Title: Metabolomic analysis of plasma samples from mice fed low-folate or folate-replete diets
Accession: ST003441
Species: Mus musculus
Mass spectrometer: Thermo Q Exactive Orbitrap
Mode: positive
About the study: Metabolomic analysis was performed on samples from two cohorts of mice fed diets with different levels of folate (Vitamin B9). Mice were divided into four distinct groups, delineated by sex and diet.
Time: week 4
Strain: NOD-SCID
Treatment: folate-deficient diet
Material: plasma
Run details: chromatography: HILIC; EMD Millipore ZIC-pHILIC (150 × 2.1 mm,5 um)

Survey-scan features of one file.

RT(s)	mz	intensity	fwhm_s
96	832.584	1.7e7	14
96	756.552	1.5e7	18
96	89.618	7.4e6	17
96	89.729	3.7e6	7
96	607.457	2.5e6	10
96	90.066	2.5e6	7
96	694.519	2.0e6	9
96	520.395	1.4e6	8
96	84.394	1.4e6	6
96	89.728	1.0e6	16
97	854.556	2.5e6	15
97	89.616	2.2e6	11
97	858.584	1.5e6	15
97	84.620	1.2e6	7
97	798.597	1.0e6	25
98	782.567	1.5e8	20
98	835.603	1.9e7	21
98	84.284	1.7e7	9
98	780.552	1.4e7	16
98	84.283	3.8e6	21
98	733.556	1.9e6	13
98	89.842	1.6e6	16
98	792.588	1.5e6	16
98	730.537	1.3e6	17
99	758.567	3.2e8	22
99	784.582	8.9e7	21
99	84.396	7.8e6	20
99	86.951	7.8e6	15
99	87.063	3.8e6	18
99	87.175	3.6e6	18
99	701.558	3.1e6	17
99	794.603	2.0e6	14
99	744.553	1.7e6	18
99	85.076	1.3e6	6
99	770.567	1.2e6	17
99	759.499	1.1e6	13
100	87.399	6.0e6	9
100	399.250	4.8e6	14
100	87.287	1.8e6	10
100	768.588	1.7e6	17
101	810.599	6.7e7	24
101	834.599	3.4e7	21
101	836.608	8.6e6	20
101	732.552	3.9e6	18
101	90.066	3.3e6	10
101	734.568	2.8e6	26
101	796.583	2.2e6	17
101	90.177	1.7e6	21
101	92.732	1.6e6	20
101	265.252	1.2e6	11
101	801.618	1.1e6	24
102	786.598	1.4e8	26
102	393.286	3.7e7	15
102	376.259	2.5e7	15
102	703.573	4.9e6	28
102	772.583	4.6e6	21
102	87.511	3.1e6	26
102	84.508	2.9e6	22
102	758.495	1.9e6	23
102	84.620	1.4e6	9
104	282.279	3.3e7	14
104	263.237	2.1e6	13
104	310.310	1.6e6	15
105	280.263	1.2e7	13
105	800.614	1.8e6	34
105	553.406	1.6e6	24
105	256.263	1.2e6	14
105	744.589	1.2e6	24
106	239.164	2.1e6	8
106	694.922	1.2e6	15
106	539.390	1.1e6	18
107	115.112	5.5e6	3
107	548.373	3.7e6	21
107	585.270	2.6e6	13
107	219.195	1.7e6	8
107	650.396	1.4e6	18
107	672.409	1.3e6	15
107	738.447	1.1e6	19
107	716.935	1.0e6	19
108	552.403	4.8e6	23
109	524.371	1.8e8	24
109	568.339	5.4e7	23
109	546.356	2.5e7	22
109	280.136	5.8e6	14
109	502.293	3.2e6	21
109	526.292	2.7e6	20
109	426.357	2.1e6	17
109	572.371	1.3e6	11
109	279.232	1.2e6	15
109	87.398	1.1e6	38
109	498.311	1.0e6	10
110	544.340	9.3e7	22
110	542.323	5.1e6	23
110	510.355	4.9e6	23
110	125.000	4.6e6	11
110	570.353	4.6e6	18
110	550.387	4.3e6	20
110	538.387	3.5e6	20
110	628.382	1.3e6	18
110	839.631	1.2e6	24
110	184.070	1.1e6	20
110	480.308	1.1e6	14
110	424.342	1.0e6	21
112	191.164	1.1e8	9
112	115.112	2.8e7	9
112	173.154	5.4e6	9
112	208.191	3.1e6	9
112	156.138	2.7e6	8
112	694.420	2.0e6	9
112	549.375	1.5e6	22
113	184.073	3.0e7	34
113	518.323	5.3e6	22
113	100.076	2.0e6	9
113	296.131	1.2e6	11
114	522.356	1.2e8	23
114	496.378	2.8e6	21
114	478.292	2.6e6	20
114	228.196	1.8e6	24
115	520.340	3.2e8	22
115	482.324	3.5e6	23
115	991.671	2.3e6	16
115	511.359	1.5e6	20
115	237.148	1.3e6	13
116	496.340	4.5e8	22
116	494.324	1.2e7	21
116	454.293	2.6e6	23
116	508.339	1.5e6	18
116	478.329	1.2e6	22
117	520.299	2.1e6	23
117	400.341	2.0e6	21
117	468.308	1.7e6	16
117	370.295	1.7e6	14
117	519.327	1.6e6	21
117	254.211	1.3e6	7
118	482.360	2.1e6	20
118	992.674	1.4e6	14
118	269.099	1.3e6	21
118	251.185	1.2e6	8
118	372.310	1.1e6	17
120	149.023	2.6e6	13
122	476.306	1.0e6	9
123	149.117	2.6e7	6
123	73.065	1.9e7	6
123	131.107	4.7e6	6
123	166.144	1.4e6	6
123	432.280	1.2e6	8
124	89.060	1.3e7	3
124	512.334	1.3e6	14
125	226.180	4.3e7	7
125	244.191	1.4e7	7
125	180.175	2.6e6	7
125	198.185	2.4e6	7
125	388.254	1.7e6	9
125	135.095	1.6e6	5
125	200.128	1.5e6	8
125	208.170	1.4e6	7
127	193.143	1.7e6	8
128	135.102	4.2e8	8
128	89.060	5.9e7	8
128	73.065	3.8e7	7
128	117.091	2.8e7	8
128	136.105	2.7e7	8
128	114.091	2.7e7	7
128	130.086	1.5e7	8
128	152.128	1.2e7	8
128	312.218	5.0e6	6
128	344.228	2.7e6	8
128	326.378	1.5e6	27
128	157.083	1.4e6	5
128	91.075	1.3e6	8
128	311.222	1.1e6	8
128	277.181	1.0e6	6
129	428.301	1.1e6	6
130	300.201	4.8e6	7
130	212.165	4.6e6	6
130	283.175	4.6e6	7
130	346.222	3.5e6	8
130	314.232	1.6e6	7
130	102.091	1.1e6	3
130	316.248	1.1e6	7
130	230.175	1.0e6	5
131	302.196	2.2e8	6
131	239.149	4.1e7	6
131	248.222	1.5e7	8
131	188.074	4.9e6	5
131	256.175	4.6e6	6
131	124.087	2.3e6	44
131	380.256	2.2e6	7
131	265.164	1.1e6	6
131	184.170	1.1e6	12
132	218.102	7.1e6	16
132	298.347	3.4e6	29
132	310.201	2.1e6	5
132	222.058	2.0e6	6
132	133.086	1.8e6	10
132	288.217	1.6e6	5
132	226.144	1.6e6	5
132	198.149	1.4e6	5
133	827.748	1.9e7	16
133	114.091	9.4e6	15
